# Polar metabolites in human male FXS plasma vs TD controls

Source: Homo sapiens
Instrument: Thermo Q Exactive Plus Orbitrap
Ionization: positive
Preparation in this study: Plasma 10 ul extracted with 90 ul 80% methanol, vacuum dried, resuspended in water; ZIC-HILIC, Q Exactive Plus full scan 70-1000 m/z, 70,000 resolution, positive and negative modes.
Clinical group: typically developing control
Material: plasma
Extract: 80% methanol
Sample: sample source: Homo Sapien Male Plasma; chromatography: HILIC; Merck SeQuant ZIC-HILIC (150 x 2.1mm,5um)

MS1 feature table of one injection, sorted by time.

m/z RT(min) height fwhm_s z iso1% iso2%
261.121 7.94 9.6e4 21 - - -
209.033 7.94 8.6e4 14 - - -
183.080 7.96 2.3e5 34 - - -
250.176 7.96 1.9e5 37 - - -
175.144 7.96 1.7e5 37 - - -
231.097 7.96 1.7e5 30 - - -
192.077 7.96 1.5e5 14 - - -
203.139 7.96 1.5e5 14 - - -
122.071 7.96 1.4e5 23 - - -
111.044 7.96 1.2e5 37 - - -
208.108 7.96 1.1e5 27 - - -
161.128 7.96 1.1e5 46 - - -
182.081 7.96 1.1e5 23 - - -
173.128 7.96 1.1e5 9 - - -
114.055 7.98 4.0e5 16 - - -
89.108 7.98 2.7e5 40 - - -
115.050 7.98 1.8e5 9 - - -
249.155 7.98 1.6e5 7 - - -
209.149 7.98 1.2e5 37 - - -
172.096 7.98 1.0e5 68 - - -
87.064 7.98 9.3e4 10 - - -
343.164 8.01 4.4e5 16 - - -
162.076 8.01 3.9e5 43 - - -
132.086 8.01 3.6e5 11 - - -
391.101 8.01 3.5e5 14 - - -
220.557 8.01 3.2e5 13 - - -
132.089 8.01 3.0e5 6 - - -
142.097 8.01 2.7e5 33 - - -
132.061 8.01 2.3e5 13 - - -
229.129 8.01 1.9e5 11 - - -
215.556 8.01 1.9e5 6 - - -
385.003 8.01 1.8e5 26 - - -
172.045 8.01 1.7e5 9 - - -
129.055 8.01 1.5e5 17 - - -
184.045 8.01 1.4e5 21 - - -
143.019 8.01 1.3e5 11 - - -
315.107 8.01 1.2e5 10 - - -
244.079 8.01 1.1e5 11 - - -
254.149 8.01 1.1e5 31 - - -
312.212 8.01 8.0e4 14 - - -
296.066 8.03 4.7e5 14 - - -
132.085 8.03 3.9e5 11 - - -
165.051 8.03 3.8e5 27 - - -
965.489 8.03 3.6e5 10 - - -
294.202 8.03 3.3e5 33 - - -
290.075 8.03 3.1e5 7 - - -
252.077 8.03 3.1e5 11 - - -
140.002 8.03 3.1e5 24 - - -
107.061 8.03 3.0e5 20 - - -
132.094 8.03 2.8e5 7 - - -
180.087 8.03 2.6e5 48 - - -
142.134 8.03 2.3e5 51 - - -
218.092 8.03 2.0e5 16 - - -
216.066 8.03 1.9e5 30 - - -
91.055 8.03 1.6e5 52 - - -
222.123 8.03 1.5e5 47 - - -
212.212 8.03 1.5e5 66 - - -
124.024 8.03 1.4e5 21 - - -
158.040 8.03 1.2e5 26 - - -
221.111 8.03 1.2e5 18 - - -
239.149 8.03 1.1e5 10 - - -
134.117 8.03 1.1e5 57 - - -
168.149 8.03 9.3e4 14 - - -
103.123 8.03 9.2e4 34 - - -
119.085 8.03 8.1e4 71 - - -
200.044 8.06 4.7e5 10 - - -
130.063 8.06 4.5e5 11 - - -
203.102 8.06 3.1e5 13 - - -
348.069 8.06 2.3e5 13 - - -
965.267 8.06 2.3e5 20 3 150 -
189.160 8.06 1.1e5 36 - - -
106.099 8.06 1.1e5 21 - - -
184.108 8.06 9.8e4 28 - - -
200.058 8.06 7.9e4 13 - - -
340.153 8.08 5.0e5 14 1 21 -
345.060 8.08 4.2e5 10 - - -
252.048 8.08 3.0e5 17 - - -
307.113 8.08 2.4e5 13 - - -
151.039 8.08 2.4e5 11 - - -
232.040 8.08 2.1e5 30 - - -
193.154 8.08 1.6e5 50 - - -
198.097 8.08 1.5e5 16 - - -
349.108 8.08 1.4e5 7 - - -
146.129 8.08 1.2e5 31 - - -
328.054 8.08 1.1e5 6 - - -
195.133 8.08 1.1e5 30 - - -
253.147 8.08 1.0e5 9 - - -
445.164 8.08 9.2e4 13 - - -
217.129 8.10 4.5e5 13 - - -
965.824 8.10 3.7e5 13 - - -
965.380 8.10 2.9e5 13 - - -
365.086 8.10 2.0e5 9 - - -
986.053 8.10 1.6e5 27 3 112 -
73.085 8.10 1.0e5 27 - - -
358.218 8.13 2.8e5 33 - - -
263.123 8.13 2.7e5 23 - - -
979.384 8.13 2.3e5 9 - - -
294.060 8.13 2.1e5 10 - - -
198.123 8.13 1.6e5 54 - - -
152.070 8.13 1.3e5 18 - - -
145.049 8.13 9.8e4 7 - - -
980.387 8.15 3.1e5 17 - - -
85.029 8.15 2.2e5 21 - - -
882.046 8.15 2.2e5 10 - - -
881.948 8.15 2.0e5 10 - - -
147.057 8.15 1.7e5 14 - - -
147.090 8.15 1.4e5 20 - - -
188.139 8.15 1.0e5 13 - - -
965.711 8.17 3.5e5 14 - - -
80.050 8.17 3.5e5 18 - - -
251.054 8.17 2.7e5 24 - - -
132.149 8.17 1.8e5 43 - - -
124.041 8.17 1.3e5 17 - - -
85.042 8.17 1.2e5 10 - - -
315.127 8.17 1.2e5 9 - - -
337.096 8.17 1.1e5 7 - - -
254.102 8.17 1.0e5 14 - - -
980.162 8.20 4.4e5 20 - - -
980.274 8.20 3.2e5 16 - - -
169.986 8.20 3.2e5 11 - - -
530.787 8.20 2.4e5 14 2 57 -
331.092 8.20 2.0e5 11 - - -
128.018 8.20 1.4e5 13 - - -
140.070 8.20 1.4e5 40 - - -
252.191 8.20 1.3e5 40 - - -
214.099 8.20 1.1e5 11 - - -
191.186 8.22 2.4e5 34 - - -
268.186 8.22 2.2e5 36 - - -
111.044 8.22 1.5e5 16 - - -
112.039 8.22 1.5e5 18 - - -
210.072 8.22 1.2e5 11 - - -
231.181 8.22 1.1e5 26 - - -
358.163 8.22 1.1e5 7 - - -
282.202 8.22 9.9e4 13 - - -
222.112 8.22 9.3e4 10 - - -
118.123 8.22 8.1e4 10 - - -
144.982 8.25 4.7e5 40 - - -
103.087 8.25 4.5e5 16 - - -
146.092 8.25 4.2e5 13 - - -
131.047 8.25 4.1e5 14 - - -
193.097 8.25 3.8e5 18 - - -
110.060 8.25 3.7e5 27 - - -
225.053 8.25 3.6e5 14 - - -
191.040 8.25 3.6e5 13 - - -
218.128 8.25 3.0e5 17 - - -
180.113 8.25 2.7e5 14 - - -
173.092 8.25 2.4e5 16 - - -
181.097 8.25 2.2e5 56 - - -
291.118 8.25 2.1e5 17 - - -
315.114 8.25 2.1e5 11 - - -
79.042 8.25 2.1e5 40 - - -
225.087 8.25 1.8e5 17 - - -
239.102 8.25 1.7e5 9 - - -
213.142 8.25 1.4e5 7 - - -
226.049 8.25 1.3e5 11 - - -
147.091 8.25 1.2e5 9 - - -
112.076 8.25 1.2e5 11 - - -
94.065 8.25 1.1e5 13 - - -
416.373 8.25 1.1e5 14 - - -
138.055 8.25 9.7e4 16 - - -
173.128 8.25 7.8e4 9 - - -
179.154 8.27 2.7e5 16 - - -
179.118 8.27 2.0e5 18 - - -
147.065 8.27 1.9e5 10 - - -
130.040 8.27 1.8e5 13 - - -
236.139 8.27 1.8e5 36 - - -
273.108 8.27 1.8e5 13 - - -
147.086 8.27 1.7e5 13 - - -
210.124 8.27 1.6e5 51 - - -
225.123 8.27 1.3e5 11 - - -
120.081 8.27 1.2e5 13 - - -
118.082 8.27 1.1e5 13 - - -
83.050 8.27 1.0e5 13 - - -
162.102 8.27 9.0e4 9 - - -
209.092 8.27 9.0e4 14 - - -
576.193 8.29 4.2e5 9 - - -
381.079 8.29 2.7e5 10 - - -
130.097 8.29 1.7e5 43 - - -
119.118 8.29 1.3e5 23 - - -
196.144 8.29 1.2e5 18 - - -
160.181 8.29 1.1e5 9 - - -
164.118 8.29 1.0e5 9 - - -
252.134 8.29 9.8e4 10 - - -
87.056 8.32 2.9e5 10 - - -
190.118 8.32 2.8e5 11 - - -
139.086 8.32 2.6e5 359 - - -
123.092 8.32 1.4e5 41 - - -
125.038 8.32 1.3e5 38 - - -
116.034 8.32 1.2e5 9 - - -
255.037 8.32 1.1e5 10 - - -
73.077 8.32 1.1e5 16 - - -
105.045 8.32 1.0e5 28 - - -
141.051 8.32 9.7e4 9 - - -
125.082 8.32 9.2e4 13 - - -
279.093 8.32 9.1e4 9 - - -
132.121 8.32 9.1e4 6 - - -
163.086 8.32 8.8e4 13 - - -
119.086 8.32 8.6e4 10 - - -
175.144 8.32 7.9e4 6 - - -
192.113 8.34 2.2e5 67 - - -
456.059 8.34 2.1e5 6 - - -
316.190 8.34 2.0e5 9 - - -
178.134 8.34 1.9e5 20 - - -
262.139 8.34 1.7e5 7 - - -
237.087 8.34 1.5e5 10 - - -
428.275 8.34 1.2e5 18 - - -
197.092 8.34 1.1e5 14 - - -
195.076 8.34 1.1e5 14 - - -
274.092 8.34 1.1e5 13 - - -
126.074 8.34 9.9e4 9 - - -
215.102 8.34 9.4e4 11 - - -
315.205 8.34 8.0e4 6 - - -
477.113 8.36 3.0e5 10 - - -
164.067 8.36 2.2e5 53 - - -
673.160 8.36 1.3e5 7 - - -
199.071 8.36 1.3e5 13 - - -
547.119 8.39 3.5e5 9 - - -
360.149 8.39 1.2e5 9 - - -
388.181 8.39 1.2e5 6 - - -
142.086 8.39 8.9e4 10 - - -
307.113 8.41 1.5e5 11 - - -
214.099 8.41 1.3e5 9 - - -
463.098 8.43 1.5e5 7 - - -
219.097 8.46 3.2e5 16 - - -
137.059 8.46 1.4e5 21 - - -
370.531 8.48 2.3e5 8 - - -
212.985 8.48 2.1e5 11 - - -
845.074 8.51 3.1e5 14 - - -
991.618 8.51 3.0e5 11 - - -
451.044 8.51 2.8e5 14 - - -
676.057 8.51 2.3e5 8 - - -
669.070 8.51 2.2e5 11 - - -
284.092 8.51 2.0e5 14 - - -
134.045 8.51 1.5e5 34 - - -
376.101 8.51 1.5e5 10 - - -
175.031 8.51 1.4e5 14 - - -
269.100 8.51 1.2e5 111 - - -
140.000 8.51 1.2e5 14 - - -
334.042 8.53 4.5e5 13 - - -
73.452 8.53 4.5e5 10 - - -
623.135 8.53 4.2e5 8 - - -
975.140 8.53 4.0e5 11 - - -
310.070 8.53 3.6e5 14 - - -
699.029 8.53 3.4e5 13 - - -
683.062 8.53 2.9e5 13 - - -
265.513 8.53 2.6e5 7 - - -
507.048 8.53 2.6e5 7 - - -
488.074 8.53 2.5e5 11 - - -
146.043 8.53 2.2e5 11 - - -
180.044 8.53 2.0e5 14 - - -
353.047 8.53 1.4e5 11 - - -
244.999 8.53 1.4e5 10 - - -
71.678 8.53 1.3e5 10 - - -
130.933 8.53 1.1e5 14 - - -
376.064 8.55 4.8e5 10 - - -
82.760 8.55 4.5e5 16 - - -
359.023 8.55 4.0e5 11 - - -
73.565 8.55 3.1e5 10 - - -
214.518 8.55 3.0e5 10 - - -
205.512 8.55 2.9e5 10 - - -
235.031 8.55 2.4e5 13 - - -
818.112 8.55 2.2e5 10 2 74 -
88.039 8.55 2.1e5 16 - - -
77.801 8.55 1.9e5 14 - - -
342.030 8.55 1.1e5 11 - - -
97.178 8.55 9.8e4 14 - - -
171.959 8.58 3.6e5 16 - - -
125.985 8.58 1.6e5 14 - - -
305.064 8.60 3.4e5 16 - - -
266.081 8.60 3.0e5 14 - - -
186.539 8.60 2.4e5 13 - - -
680.055 8.60 2.3e5 13 - - -
135.067 8.62 1.7e5 11 - - -
88.040 8.65 2.7e5 20 - - -
120.066 8.65 1.1e5 24 - - -
175.071 8.65 1.1e5 7 - - -
206.024 8.67 2.2e5 11 - - -
171.076 8.67 1.6e5 10 - - -
85.048 8.67 1.4e5 11 - - -
153.077 8.69 3.6e5 10 - - -
76.040 8.69 1.7e5 14 - - -
222.079 8.69 1.7e5 7 - - -
167.081 8.69 1.2e5 92 - - -
354.029 8.69 1.2e5 14 - - -
703.573 8.69 1.0e5 26 - - -
153.066 8.69 8.7e4 63 - - -
685.048 8.72 2.1e5 16 - - -
214.099 8.72 1.1e5 24 - - -
966.270 8.74 3.3e5 7 - - -
959.437 8.74 3.0e5 6 - - -
915.837 8.74 2.9e5 7 - - -
870.049 8.74 2.0e5 11 - - -
177.087 8.74 1.4e5 26 - - -
249.108 8.74 1.3e5 9 - - -
91.029 8.74 1.3e5 98 - - -
173.092 8.74 1.0e5 43 - - -
185.092 8.74 9.1e4 76 - - -
105.045 8.74 8.7e4 86 - - -
212.105 8.74 8.0e4 16 - - -
506.140 8.74 7.4e4 7 - - -
162.076 8.76 4.6e5 17 - - -
966.496 8.76 4.0e5 24 - - -
959.380 8.76 3.6e5 9 - - -
966.551 8.76 3.5e5 23 - - -
966.440 8.76 3.3e5 11 - - -
908.992 8.76 2.4e5 17 - - -
235.092 8.76 1.5e5 34 - - -
222.116 8.76 1.3e5 23 - - -
393.056 8.76 9.8e4 11 - - -
101.071 8.76 8.9e4 81 - - -
959.545 8.79 3.0e5 11 - - -
909.047 8.79 2.4e5 13 - - -
959.659 8.79 2.2e5 16 - - -
133.097 8.79 1.7e5 52 - - -
428.275 8.79 1.2e5 47 - - -
180.138 8.79 1.1e5 20 - - -
124.041 8.79 9.9e4 16 - - -
915.785 8.81 4.2e5 14 - - -
959.493 8.81 3.1e5 14 - - -
144.065 8.81 2.8e5 27 - - -
959.325 8.81 2.6e5 23 - - -
107.061 8.81 2.0e5 55 - - -
908.781 8.81 1.7e5 20 - - -
334.082 8.81 1.2e5 11 - - -
98.060 8.81 1.2e5 30 - - -
141.066 8.81 1.1e5 39 - - -
869.748 8.81 1.0e5 10 - - -
966.606 8.84 3.0e5 16 - - -
915.627 8.84 2.7e5 14 - - -
908.940 8.84 2.6e5 33 - - -
869.997 8.84 2.4e5 9 - - -
362.113 8.84 1.3e5 11 - - -
934.470 8.84 1.1e5 6 - - -
143.154 8.84 9.5e4 85 - - -
118.090 8.84 7.5e4 23 - - -
915.522 8.86 3.0e5 16 - - -
286.103 8.86 2.8e5 10 - - -
915.681 8.86 2.7e5 13 - - -
863.645 8.86 1.2e5 9 - - -
279.093 8.86 8.8e4 75 - - -
347.017 8.88 3.7e5 30 - - -
959.269 8.88 2.4e5 27 - - -
869.796 8.88 1.3e5 19 - - -
916.050 8.88 9.5e4 14 - - -
297.108 8.88 7.4e4 7 - - -
915.734 8.91 2.3e5 19 - - -
909.098 8.91 1.9e5 9 - - -
284.197 8.91 1.5e5 24 - - -
869.846 8.91 1.4e5 19 - - -
908.835 8.93 2.6e5 17 - - -
908.888 8.93 1.4e5 17 - - -
376.993 8.93 9.9e4 13 - - -
314.095 8.93 9.7e4 36 - - -
344.014 8.93 9.1e4 14 - - -
111.044 8.93 7.7e4 16 - - -
351.011 8.95 2.9e5 11 - - -
863.444 8.95 1.8e5 9 - - -
959.213 8.95 1.7e5 10 - - -
870.196 8.95 1.3e5 16 - - -
302.019 8.95 1.2e5 17 - - -
367.991 8.95 8.4e4 20 - - -
371.997 8.95 8.2e4 9 - - -
333.169 8.95 8.2e4 10 - - -
966.328 8.98 2.7e5 24 3 102 -
120.091 8.98 4.6e4 9 - - -
915.891 9.00 2.2e5 14 - - -
316.190 9.00 1.7e5 17 - - -
966.828 9.00 1.6e5 19 - - -
863.593 9.00 1.5e5 16 - - -
869.895 9.00 1.4e5 26 - - -
124.041 9.00 1.0e5 10 - - -
428.036 9.00 8.0e4 13 - - -
168.065 9.00 6.1e4 23 - - -
72.045 9.00 5.1e4 10 - - -
966.717 9.03 2.2e5 12 - - -
909.046 9.03 1.5e5 16 - - -
915.417 9.03 1.0e5 9 - - -
119.084 9.03 7.0e4 61 - - -
199.119 9.03 6.9e4 6 - - -
170.092 9.03 6.2e4 30 - - -
142.050 9.03 4.6e4 9 - - -
82.066 9.03 4.4e4 13 - - -
205.082 9.05 1.2e5 12 - - -
298.101 9.07 1.1e5 10 - - -
136.097 9.07 6.5e4 63 - - -
368.999 9.07 5.3e4 16 - - -
320.034 9.10 1.8e5 19 - - -
212.043 9.10 1.2e5 10 - - -
124.076 9.10 8.0e4 72 - - -
138.055 9.10 7.5e4 58 - - -
136.087 9.12 8.2e4 65 - - -
134.081 9.12 7.6e4 66 - - -
176.066 9.15 1.5e5 12 - - -
967.496 9.15 8.9e4 17 - - -
381.079 9.15 7.6e4 16 - - -
231.181 9.15 7.3e4 55 - - -
134.118 9.15 5.7e4 23 - - -
214.032 9.17 1.8e5 13 - - -
365.105 9.17 1.3e5 35 - - -
126.074 9.17 9.5e4 79 - - -
